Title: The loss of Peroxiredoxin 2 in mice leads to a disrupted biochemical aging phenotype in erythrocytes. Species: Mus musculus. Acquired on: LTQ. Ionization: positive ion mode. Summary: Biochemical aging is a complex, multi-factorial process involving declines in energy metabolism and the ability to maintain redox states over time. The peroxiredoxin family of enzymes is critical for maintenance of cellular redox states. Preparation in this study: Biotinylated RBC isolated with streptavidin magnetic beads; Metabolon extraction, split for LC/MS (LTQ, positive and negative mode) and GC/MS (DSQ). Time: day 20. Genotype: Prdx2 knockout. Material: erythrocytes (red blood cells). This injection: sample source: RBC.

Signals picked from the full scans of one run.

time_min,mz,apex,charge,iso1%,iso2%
1.34,366.1,1.4e4,-,-,-
1.34,335.2,1.1e4,-,-,-
1.34,732.4,1.0e4,-,-,-
1.34,408.3,9.8e3,-,-,-
1.34,284.1,9.4e3,-,-,-
1.35,370.2,6.2e4,-,-,-
1.35,639.6,3.8e4,-,-,-
1.35,400.2,3.4e4,-,-,-
1.35,640.6,3.4e4,1,59,-
1.35,336.3,3.4e4,1,28,-
1.35,245.9,3.2e4,-,-,-
1.35,666.0,2.9e4,1,30,22
1.35,326.2,2.1e4,-,-,-
1.35,397.1,2.1e4,-,-,-
1.35,580.0,1.7e4,1,44,-
1.35,505.9,1.7e4,-,-,-
1.35,410.0,1.5e4,-,-,-
1.35,462.9,1.4e4,1,29,-
1.35,277.1,1.1e4,-,-,-
1.35,384.1,9.9e3,-,-,-
1.35,379.1,8.9e3,-,-,-
1.35,503.9,4.1e4,-,-,-
1.35,355.2,2.8e4,1,25,16
1.35,336.8,2.2e4,-,-,-
1.35,398.9,1.8e4,-,-,-
1.35,334.2,1.5e4,-,-,-
1.35,359.8,1.5e4,-,-,-
1.35,424.1,1.3e4,-,-,-
1.35,398.1,1.1e4,-,-,-
1.35,338.1,1.1e4,-,-,-
1.35,269.1,1.1e4,-,-,-
1.35,373.8,1.1e4,-,-,-
1.36,333.5,3.6e4,-,-,-
1.36,320.1,2.8e4,-,-,-
1.36,238.2,1.9e4,-,-,-
1.36,240.5,1.9e4,-,-,-
1.36,640.2,1.8e4,-,-,-
1.36,386.2,1.3e4,-,-,-
1.36,347.4,1.0e4,-,-,-
1.36,382.3,8.9e3,-,-,-
1.37,314.2,1.2e4,-,-,-
1.37,480.1,1.1e4,-,-,-
1.38,155.1,2.0e4,-,-,-
1.38,344.1,1.3e4,-,-,-
1.39,127.1,4.2e4,-,-,-
1.39,329.3,2.4e4,-,-,-
1.39,262.1,2.4e4,-,-,-
1.39,200.1,2.1e4,-,-,-
1.39,222.0,1.2e4,-,-,-
1.39,144.1,1.1e4,-,-,-
1.39,233.0,9.3e3,-,-,-
1.40,328.2,1.7e4,-,-,-
1.40,775.1,1.5e4,1,35,-
1.40,411.8,1.1e4,-,-,-
1.40,238.1,1.9e4,-,-,-
1.40,201.0,1.8e4,-,-,-
1.40,388.8,1.7e4,-,-,-
1.40,225.0,1.2e4,-,-,-
1.41,226.1,1.8e4,-,-,-
1.42,233.3,1.8e4,-,-,-
1.42,116.1,1.6e4,-,-,-
1.42,329.9,1.6e4,1,32,17
1.42,218.1,4.7e4,-,-,-
1.42,205.1,3.3e4,-,-,-
1.42,126.1,2.3e4,-,-,-
1.42,232.0,1.9e4,-,-,-
1.42,190.1,1.6e4,-,-,-
1.42,366.2,1.6e4,-,-,-
1.43,168.1,5.9e4,-,-,-
1.43,322.1,4.2e4,-,-,-
1.43,209.1,2.2e4,-,-,-
1.43,235.1,1.5e4,-,-,-
1.43,134.1,1.5e4,-,-,-
1.43,128.2,1.2e4,-,-,-
1.43,583.8,9.1e3,-,-,-
1.44,216.2,1.4e4,-,-,-
1.45,268.1,1.8e4,-,-,-
1.45,411.3,1.6e4,-,-,-
1.48,121.1,5.4e4,-,-,-
1.48,336.3,1.1e4,-,-,-
1.50,220.0,2.2e4,-,-,-
1.50,285.1,2.1e4,-,-,-
1.50,411.0,1.9e4,-,-,-
1.50,412.9,1.8e4,-,-,-
1.50,367.1,1.3e4,-,-,-
1.50,278.0,1.2e4,-,-,-
1.51,240.9,4.0e4,-,-,-
1.51,239.2,3.8e4,-,-,-
1.51,446.8,2.4e4,-,-,-
1.51,291.0,2.3e4,-,-,-
1.51,243.1,2.1e4,-,-,-
1.51,250.0,2.0e4,-,-,-
1.51,384.8,2.0e4,-,-,-
1.51,293.4,1.7e4,-,-,-
1.51,537.1,1.5e4,-,-,-
1.51,472.8,1.5e4,-,-,-
1.51,536.1,1.4e4,-,-,-
1.51,328.1,1.4e4,-,-,-
1.51,408.7,1.3e4,-,-,-
1.51,221.0,1.2e4,-,-,-
1.51,368.1,1.1e4,-,-,-
1.51,273.0,1.1e4,-,-,-
1.51,439.1,9.5e3,-,-,-
1.51,314.7,9.3e3,-,-,-
1.51,157.1,4.2e4,-,-,-
1.51,265.9,3.3e4,-,-,-
1.51,265.1,2.3e4,-,-,-
1.51,266.9,2.3e4,-,-,-
1.51,373.1,1.7e4,-,-,-
1.51,283.0,1.3e4,-,-,-
1.51,300.0,1.1e4,-,-,-
1.51,294.1,1.1e4,-,-,-
1.51,421.8,1.0e4,-,-,-
1.51,615.5,9.6e3,-,-,-
1.51,401.5,9.6e3,-,-,-
1.51,759.4,9.2e3,-,-,-
1.51,351.1,8.9e3,-,-,-
1.52,194.2,4.4e4,-,-,-
1.52,529.8,2.1e4,-,-,-
1.52,247.9,1.9e4,-,-,-
1.52,357.2,1.1e4,-,-,-
1.56,354.1,9.4e3,-,-,-
1.57,329.6,1.8e4,-,-,-
1.61,411.3,2.1e4,-,-,-
1.61,422.1,1.0e4,-,-,-
1.61,226.1,2.0e4,-,-,-
1.61,287.0,1.0e4,-,-,-
1.63,256.1,1.2e4,-,-,-
1.63,411.9,1.2e4,-,-,-
1.63,295.2,9.8e3,-,-,-
1.63,323.2,3.9e4,-,-,-
1.63,645.2,1.7e4,1,40,20
1.63,299.1,1.0e4,-,-,-
1.64,336.9,4.8e4,1,25,13
1.64,224.0,2.1e4,-,-,-
1.64,190.1,1.7e4,-,-,-
1.66,118.1,2.1e4,-,-,-
1.66,350.1,1.2e4,-,-,-
1.66,352.2,1.7e4,1,23,-
1.68,144.1,1.3e4,-,-,-
1.69,329.3,1.6e4,-,-,-
1.69,259.3,1.2e4,-,-,-
1.70,192.0,1.6e4,-,-,-
1.70,410.2,1.2e4,-,-,-
1.71,134.2,5.0e4,-,-,-
1.71,117.1,2.9e4,-,-,-
1.71,120.2,1.1e4,-,-,-
1.71,411.9,1.1e4,-,-,-
1.72,243.2,1.6e4,-,-,-
1.72,240.1,3.1e4,-,-,-
1.73,422.1,1.1e4,-,-,-
1.74,419.0,9.1e3,-,-,-
1.74,491.1,1.1e4,1,15,-
1.79,278.3,1.0e4,-,-,-
1.82,122.1,2.0e4,-,-,-
1.82,213.0,1.8e4,-,-,-
1.82,104.2,1.6e4,-,-,-
1.82,215.1,1.3e4,-,-,-
1.82,434.1,1.0e4,1,29,-
1.84,203.0,1.8e4,-,-,-
1.85,302.1,4.1e4,1,25,-
1.85,322.0,1.5e4,-,-,-
1.85,354.0,1.5e4,1,32,-
1.85,319.0,1.1e4,1,31,-
1.85,352.0,1.0e4,-,-,-
1.85,286.1,1.0e4,-,-,-
1.85,108.2,9.6e3,-,-,-
1.85,280.1,3.1e4,-,-,-
1.85,342.0,3.1e4,1,15,-
1.85,243.5,3.0e4,-,-,-
1.85,368.0,2.0e4,-,-,-
1.85,389.9,1.3e4,-,-,-
1.85,305.9,1.2e4,-,-,-
1.85,539.7,1.1e4,-,-,-
1.85,287.0,1.1e4,-,-,-
1.85,405.2,1.0e4,-,-,-
1.85,378.2,9.1e3,-,-,-
1.86,308.1,3.2e4,1,16,-
1.86,233.3,2.7e4,-,-,-
1.86,305.0,1.9e4,-,-,-
1.86,336.1,1.9e4,-,-,-
1.86,307.2,1.9e4,-,-,-
1.86,563.8,1.7e4,-,-,-
1.86,274.1,1.4e4,-,-,-
1.86,445.0,1.2e4,-,-,-
1.86,485.8,1.2e4,-,-,-
1.86,331.8,1.2e4,-,-,-
1.86,446.2,1.2e4,1,46,-
1.86,343.9,1.1e4,-,-,-
1.86,273.3,1.0e4,-,-,-
1.86,402.3,8.9e3,-,-,-
1.87,317.7,1.2e4,-,-,-
1.87,419.2,1.4e4,-,-,-
1.87,432.2,1.2e4,-,-,-
1.87,303.7,9.4e3,-,-,-
1.89,225.1,2.3e4,-,-,-
1.90,380.2,4.9e4,1,15,-
1.90,163.0,3.2e4,-,-,-
1.90,134.2,2.1e4,-,-,-
1.91,411.4,1.8e4,1,37,-
